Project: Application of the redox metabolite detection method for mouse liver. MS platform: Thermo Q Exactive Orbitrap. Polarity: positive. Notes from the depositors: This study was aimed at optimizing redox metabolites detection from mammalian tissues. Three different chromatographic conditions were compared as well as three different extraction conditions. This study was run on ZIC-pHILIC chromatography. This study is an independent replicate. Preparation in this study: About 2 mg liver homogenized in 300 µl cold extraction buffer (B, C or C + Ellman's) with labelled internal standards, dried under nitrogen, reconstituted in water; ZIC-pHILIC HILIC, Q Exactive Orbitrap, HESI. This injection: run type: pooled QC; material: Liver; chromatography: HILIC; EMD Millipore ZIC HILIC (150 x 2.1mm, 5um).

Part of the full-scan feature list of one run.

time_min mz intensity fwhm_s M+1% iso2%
8.69 187.070 4.9e4 11 - -
8.69 464.144 3.7e4 24 - -
8.69 431.070 3.7e4 12 - -
8.69 589.073 3.5e4 9 - -
8.69 167.154 3.0e4 15 - -
8.71 194.033 8.8e4 12 - -
8.71 140.002 7.8e4 23 - -
8.71 535.119 7.3e4 17 - -
8.71 333.069 7.0e4 14 - -
8.71 731.110 5.7e4 9 - -
8.71 221.063 4.7e4 24 - -
8.71 184.046 4.7e4 23 - -
8.71 328.090 4.3e4 15 - -
8.71 339.059 4.2e4 21 - -
8.71 290.075 4.1e4 12 - -
8.71 323.021 4.1e4 14 - -
8.71 154.134 3.9e4 80 - -
8.71 143.019 3.5e4 15 - -
8.71 393.024 3.0e4 14 - -
8.71 142.086 2.9e4 45 - -
8.71 251.070 2.6e4 42 - -
8.71 164.136 2.5e4 35 - -
8.74 338.182 4.5e4 15 - -
8.74 219.018 4.3e4 21 - -
8.74 200.041 2.9e4 11 - -
8.76 688.112 1.2e5 15 30 -
8.76 687.147 1.1e5 14 - -
8.76 165.051 9.6e4 29 - -
8.76 709.129 8.6e4 15 - -
8.76 495.075 6.8e4 15 - -
8.76 156.024 5.6e4 15 - -
8.76 665.165 5.0e4 12 - -
8.76 253.023 4.6e4 20 - -
8.76 385.149 4.5e4 25 - -
8.76 161.092 3.9e4 15 - -
8.76 710.094 3.2e4 11 - -
8.76 406.079 3.1e4 11 - -
8.76 158.996 2.8e4 6 - -
8.76 565.098 2.8e4 14 - -
8.76 312.362 2.2e4 12 - -
8.79 407.075 1.0e5 18 - -
8.79 401.214 6.8e4 20 - -
8.79 82.052 6.1e4 17 - -
8.79 703.111 5.0e4 12 - -
8.79 543.117 4.5e4 14 - -
8.79 112.087 4.5e4 13 - -
8.79 209.033 4.1e4 14 - -
8.79 164.085 3.8e4 12 - -
8.81 156.086 7.9e4 16 - -
8.81 385.003 5.8e4 18 - -
8.81 366.128 5.2e4 9 - -
8.81 124.024 4.4e4 18 - -
8.81 301.074 4.4e4 21 - -
8.81 156.066 3.7e4 15 - -
8.81 95.060 3.3e4 8 - -
8.81 138.066 3.2e4 11 - -
8.81 98.975 2.9e4 17 - -
8.81 217.107 2.8e4 92 - -
8.81 118.068 2.7e4 51 - -
8.81 251.123 2.7e4 11 - -
8.81 191.128 2.5e4 14 - -
8.84 219.995 1.0e5 9 - -
8.84 156.068 7.4e4 18 - -
8.84 575.113 6.1e4 9 - -
8.84 313.119 5.5e4 15 - -
8.84 469.078 5.5e4 11 - -
8.84 81.045 5.4e4 20 - -
8.84 157.134 3.0e4 65 - -
8.84 566.155 2.6e4 14 - -
8.84 87.044 2.2e4 12 - -
8.86 379.072 1.2e5 12 - -
8.86 118.079 1.2e5 15 - -
8.86 281.029 8.8e4 21 - -
8.86 496.048 5.3e4 6 - -
8.89 132.073 1.2e5 13 - -
8.89 132.082 1.1e5 10 - -
8.89 350.180 1.1e5 15 - -
8.89 395.049 1.0e5 13 - -
8.89 230.027 4.6e4 21 - -
8.89 233.174 4.0e4 42 - -
8.89 392.034 3.8e4 13 - -
8.89 226.097 2.9e4 33 - -
8.89 402.047 2.8e4 9 - -
8.89 236.113 2.5e4 9 - -
8.91 403.044 1.2e5 10 - -
8.91 86.060 9.5e4 30 - -
8.91 571.081 9.1e4 13 - -
8.91 246.090 8.1e4 21 - -
8.91 204.123 8.0e4 16 - -
8.91 210.089 7.3e4 16 - -
8.91 302.994 5.9e4 10 - -
8.91 397.078 5.7e4 18 - -
8.91 250.110 4.8e4 9 - -
8.91 588.446 4.5e4 27 - -
8.91 174.040 4.3e4 60 - -
8.91 117.139 4.0e4 24 - -
8.91 287.221 3.4e4 128 - -
8.91 195.088 2.5e4 13 - -
8.94 98.984 7.6e4 16 - -
8.94 520.063 5.4e4 16 - -
8.94 296.065 5.3e4 10 - -
8.94 375.096 5.1e4 52 - -
8.94 128.071 4.4e4 26 - -
8.94 270.054 4.3e4 21 - -
8.94 82.014 3.3e4 32 - -
8.94 215.102 2.5e4 16 - -
8.96 383.038 1.2e5 16 - -
8.96 344.032 1.1e5 22 - -
8.96 465.015 1.0e5 21 - -
8.96 247.128 9.7e4 12 - -
8.96 340.000 9.6e4 18 - -
8.96 126.015 9.4e4 16 - -
8.96 284.106 8.1e4 18 - -
8.96 362.083 8.0e4 21 - -
8.96 536.119 7.0e4 18 - -
8.96 470.024 6.8e4 13 - -
8.96 516.033 6.4e4 16 - -
8.96 258.132 6.1e4 12 - -
8.96 405.106 5.2e4 9 - -
8.96 328.054 4.9e4 10 - -
8.96 145.050 4.6e4 27 - -
8.96 135.080 4.3e4 25 - -
8.99 215.069 1.1e5 16 - -
8.99 127.032 8.6e4 16 - -
8.99 611.183 5.9e4 27 - -
8.99 797.053 4.8e4 19 - -
8.99 449.036 4.7e4 7 - -
8.99 169.134 3.5e4 38 - -
9.01 231.093 1.2e5 12 - -
9.01 324.023 7.6e4 18 - -
9.01 256.012 7.2e4 27 - -
9.01 577.158 5.8e4 9 - -
9.01 97.027 5.3e4 16 - -
9.01 361.087 4.6e4 9 - -
9.01 381.118 3.9e4 15 - -
9.01 166.098 3.6e4 18 - -
9.01 127.028 3.2e4 15 - -
9.04 98.984 1.1e5 6 - -
9.04 532.088 1.0e5 10 - -
9.04 473.084 8.0e4 12 - -
9.04 398.020 7.9e4 22 - -
9.04 229.118 6.8e4 24 - -
9.04 281.061 6.8e4 28 - -
9.04 449.050 6.0e4 24 - -
9.04 87.017 5.6e4 12 - -
9.04 730.110 5.6e4 24 - -
9.04 101.017 5.5e4 19 - -
9.04 465.098 5.3e4 10 - -
9.04 86.096 5.1e4 10 - -
9.04 745.094 4.9e4 10 - -
9.04 173.165 4.8e4 45 - -
9.04 143.081 4.6e4 12 - -
9.04 174.992 4.5e4 42 - -
9.04 758.566 4.4e4 15 - -
9.04 225.196 3.3e4 83 - -
9.06 198.097 1.1e5 42 - -
9.06 848.127 1.0e5 13 - -
9.06 141.018 7.7e4 15 - -
9.06 298.039 7.0e4 22 - -
9.06 126.060 5.5e4 15 - -
9.06 143.107 5.4e4 19 - -
9.06 117.102 5.3e4 18 - -
9.06 357.282 4.9e4 95 - -
9.06 410.146 4.7e4 15 - -
9.06 252.123 3.9e4 34 - -
9.06 758.219 3.6e4 34 - -
9.06 471.104 3.6e4 19 - -
9.09 503.061 1.2e5 10 - -
9.09 415.042 1.1e5 39 - -
9.09 824.092 9.8e4 18 - -
9.09 876.107 9.6e4 7 - -
9.09 214.091 9.4e4 52 - -
9.09 391.018 7.8e4 15 - -
9.09 268.103 6.5e4 24 - -
9.09 415.211 5.9e4 22 - -
9.09 348.104 5.6e4 10 - -
9.09 101.107 5.2e4 51 - -
9.09 878.104 4.3e4 7 - -
9.09 312.167 4.1e4 83 - -
9.09 155.118 4.1e4 69 - -
9.09 153.091 4.0e4 141 - -
9.09 664.026 3.9e4 12 - -
9.09 380.337 3.5e4 34 - -
9.09 870.108 3.4e4 16 - -
9.09 298.346 3.3e4 19 - -
9.11 361.057 8.4e4 16 - -
9.11 74.099 8.2e4 27 - -
9.11 221.110 6.6e4 25 - -
9.11 163.978 5.4e4 24 - -
9.11 99.055 4.9e4 19 - -
9.11 460.269 4.7e4 39 - -
9.11 708.488 4.5e4 13 - -
9.11 147.066 4.2e4 16 - -
9.11 314.136 3.9e4 13 - -
9.11 127.112 3.2e4 49 - -
9.14 127.019 1.2e5 18 - -
9.14 395.024 1.1e5 13 - -
9.14 585.554 8.8e4 10 57 -
9.14 256.263 5.2e4 37 - -
9.14 107.070 5.0e4 49 - -
9.14 724.115 4.4e4 12 - -
9.14 378.046 4.3e4 9 - -
9.14 132.056 3.7e4 15 - -
9.14 826.090 3.6e4 6 - -
9.14 157.134 3.6e4 123 - -
9.14 183.102 2.9e4 33 - -
9.16 110.027 1.1e5 19 - -
9.16 458.100 9.0e4 27 - -
9.16 524.049 8.4e4 25 - -
9.16 130.010 7.6e4 12 - -
9.16 190.119 6.4e4 25 - -
9.16 247.092 6.3e4 6 - -
9.16 217.129 5.8e4 15 - -
9.16 130.058 5.3e4 16 - -
9.16 387.035 4.5e4 15 - -
9.16 177.055 4.5e4 30 - -
9.16 150.000 4.0e4 22 - -
9.19 261.242 8.8e4 34 - -
9.19 400.028 7.4e4 24 - -
9.19 367.149 5.4e4 21 - -
9.19 75.093 5.3e4 93 - -
9.19 265.179 5.1e4 121 - -
9.19 220.182 3.8e4 53 - -
9.19 332.999 3.5e4 18 - -
9.19 74.079 3.1e4 44 - -
9.21 583.115 7.3e4 9 - -
9.21 545.030 7.1e4 25 - -
9.21 319.150 5.5e4 10 - -
9.21 522.120 4.9e4 7 - -
9.21 222.112 3.4e4 16 - -
9.24 914.145 8.2e4 9 - -
9.24 708.129 7.2e4 22 - -
9.24 295.000 7.0e4 15 - -
9.24 417.040 5.0e4 34 - -
9.24 435.052 4.8e4 7 - -
9.24 817.040 4.7e4 21 - -
9.24 230.044 4.3e4 22 - -
9.24 90.091 4.2e4 68 - -
9.24 177.091 3.9e4 214 - -
9.26 162.112 1.1e5 7 - -
9.26 789.130 9.3e4 10 - -
9.26 188.176 8.1e4 44 - -
9.26 204.123 7.7e4 18 - -
9.26 428.036 6.4e4 12 - -
9.26 117.139 6.3e4 18 - -
9.26 936.124 4.7e4 9 - -
9.26 441.069 4.6e4 6 - -
9.26 233.174 4.4e4 15 - -
9.26 185.092 3.2e4 35 - -
9.26 247.226 3.2e4 15 - -
9.29 73.790 1.2e5 15 - -
9.29 811.111 1.1e5 11 - -
9.29 480.083 1.0e5 15 - -
9.29 235.129 9.2e4 14 - -
9.29 73.789 8.1e4 13 - -
9.29 246.022 7.5e4 21 - -
9.29 316.982 6.3e4 11 - -
9.29 225.054 5.0e4 9 - -
9.29 226.159 4.8e4 54 - -
9.29 441.997 4.8e4 7 - -
9.29 204.995 4.7e4 22 - -
9.29 350.326 4.2e4 65 - -
9.29 203.183 4.1e4 69 - -
9.29 437.345 3.7e4 67 - -
9.29 419.087 3.6e4 6 - -
9.29 605.097 3.5e4 10 - -
9.29 310.038 3.1e4 6 - -
9.31 316.054 6.7e4 9 - -
9.31 472.339 4.1e4 61 - -
9.31 226.050 4.1e4 8 - -
9.31 172.097 3.8e4 42 - -
9.31 570.457 3.7e4 56 - -
9.31 252.159 2.9e4 38 - -
9.34 185.960 4.9e4 14 - -
9.34 209.154 3.8e4 30 - -
9.34 332.005 3.1e4 42 - -
9.36 139.018 1.2e5 12 - -
9.36 124.059 5.8e4 17 - -
9.36 708.079 4.9e4 11 - -
9.36 143.081 4.6e4 42 - -
9.36 177.123 4.5e4 17 - -
9.36 166.107 3.7e4 41 - -
9.36 146.081 3.7e4 53 - -
9.36 308.279 3.7e4 44 - -
9.36 143.107 3.0e4 30 - -
9.36 477.398 2.9e4 46 - -
9.36 665.164 2.9e4 15 - -
9.36 230.140 2.8e4 54 - -
9.36 185.117 2.6e4 47 - -
9.36 546.463 2.4e4 18 - -
9.39 272.171 6.3e4 15 - -
9.39 493.408 3.7e4 23 - -
9.39 367.999 3.6e4 8 - -
9.39 177.025 3.4e4 11 - -
9.39 121.040 3.2e4 44 - -
9.39 186.149 3.1e4 67 - -
9.39 392.034 3.0e4 8 - -
9.39 99.055 2.7e4 15 - -
9.39 203.223 2.7e4 17 - -
9.39 109.101 2.5e4 42 - -
9.39 172.141 2.4e4 18 - -
9.39 166.086 2.3e4 6 - -
9.41 537.041 1.1e5 18 - -
9.41 232.043 7.2e4 21 - -
9.41 242.985 5.9e4 12 - -
9.41 178.035 4.7e4 92 - -
9.41 156.138 4.1e4 157 - -
9.41 209.978 3.8e4 11 - -
9.41 345.126 3.6e4 18 - -
9.41 687.146 3.2e4 24 - -
9.41 158.165 2.8e4 27 - -
9.41 226.097 2.8e4 47 - -
9.41 126.091 2.5e4 18 - -
9.44 326.108 1.1e5 12 - -
9.44 232.169 3.6e4 125 - -
9.46 290.087 4.8e4 17 - -
9.46 709.128 4.5e4 17 - -
9.46 393.025 3.7e4 17 - -
9.46 157.170 3.3e4 45 - -
9.46 229.235 3.3e4 84 - -
9.46 309.227 3.1e4 17 - -
9.46 708.487 2.9e4 24 - -
9.46 277.994 2.9e4 12 - -
9.46 127.075 2.7e4 40 - -
9.46 186.944 2.7e4 12 - -
9.46 421.014 2.6e4 11 - -
9.46 127.112 2.3e4 18 - -
9.46 377.037 2.3e4 9 - -
9.49 348.089 6.9e4 15 - -
9.49 178.059 5.8e4 18 - -
9.49 144.927 5.7e4 24 - -
9.49 393.014 4.8e4 15 - -
9.49 226.116 3.7e4 9 - -
9.49 308.097 3.6e4 18 - -
9.49 190.050 3.5e4 35 - -
9.49 96.957 3.3e4 29 - -
9.49 160.181 3.2e4 33 - -
9.49 731.109 2.6e4 11 - -
9.49 400.035 2.0e4 17 - -
9.51 214.032 5.6e4 18 - -
9.51 202.922 4.6e4 18 - -
9.51 408.272 4.2e4 33 - -
9.51 412.060 3.8e4 23 - -
9.51 136.950 3.7e4 12 - -
9.51 125.096 3.5e4 39 - -
9.51 225.196 3.4e4 27 - -
9.51 162.929 3.2e4 20 - -
9.51 518.432 2.6e4 21 - -
9.51 166.098 2.4e4 21 - -
9.51 400.254 2.1e4 12 - -
9.51 74.113 1.9e4 24 - -
9.54 493.350 3.8e4 26 - -
9.54 168.946 2.8e4 8 - -
9.54 360.977 2.6e4 11 - -
9.54 246.181 2.4e4 9 - -
9.54 234.149 2.2e4 20 - -
9.54 336.105 1.7e4 15 - -
9.56 364.121 1.2e5 8 - -
9.56 521.381 4.5e4 23 - -
9.56 241.154 4.0e4 24 - -
9.56 261.121 3.2e4 23 - -
9.56 577.413 3.1e4 15 - -
9.56 159.157 3.0e4 9 - -
9.56 432.238 2.1e4 18 - -
9.56 293.174 2.0e4 12 - -
9.59 168.044 9.4e4 18 - -
9.59 129.139 7.3e4 32 - -
9.59 288.119 5.2e4 18 - -
9.59 132.102 4.2e4 55 - -
9.59 131.118 3.7e4 48 - -
9.59 236.113 3.5e4 43 - -
9.59 371.032 3.5e4 15 - -
9.59 471.105 3.2e4 24 - -
9.59 253.999 3.1e4 12 - -
9.59 557.246 3.0e4 26 - -
9.59 372.066 3.0e4 44 - -
9.59 190.026 2.6e4 11 - -
9.59 169.086 2.6e4 41 - -
9.59 537.355 2.4e4 14 - -
9.59 384.115 2.3e4 9 - -
9.59 106.086 2.2e4 20 - -
9.59 164.128 2.0e4 14 - -
9.61 178.946 6.9e4 14 - -
9.61 249.016 4.1e4 15 - -
9.61 175.071 3.1e4 9 - -
9.61 511.025 3.0e4 9 - -
9.61 614.483 3.0e4 30 - -
9.61 233.000 3.0e4 6 - -
9.61 234.941 2.8e4 9 - -
9.61 333.060 2.7e4 8 - -
9.61 195.088 2.0e4 9 - -
9.64 214.006 1.1e5 15 - -
9.64 325.998 4.9e4 9 - -
9.64 489.043 4.5e4 14 - -
9.64 227.114 3.4e4 12 - -
9.64 268.060 3.3e4 12 - -
9.64 180.062 2.7e4 14 - -
9.64 144.102 2.5e4 23 - -
9.64 100.024 2.3e4 30 - -
9.64 157.086 2.0e4 11 - -
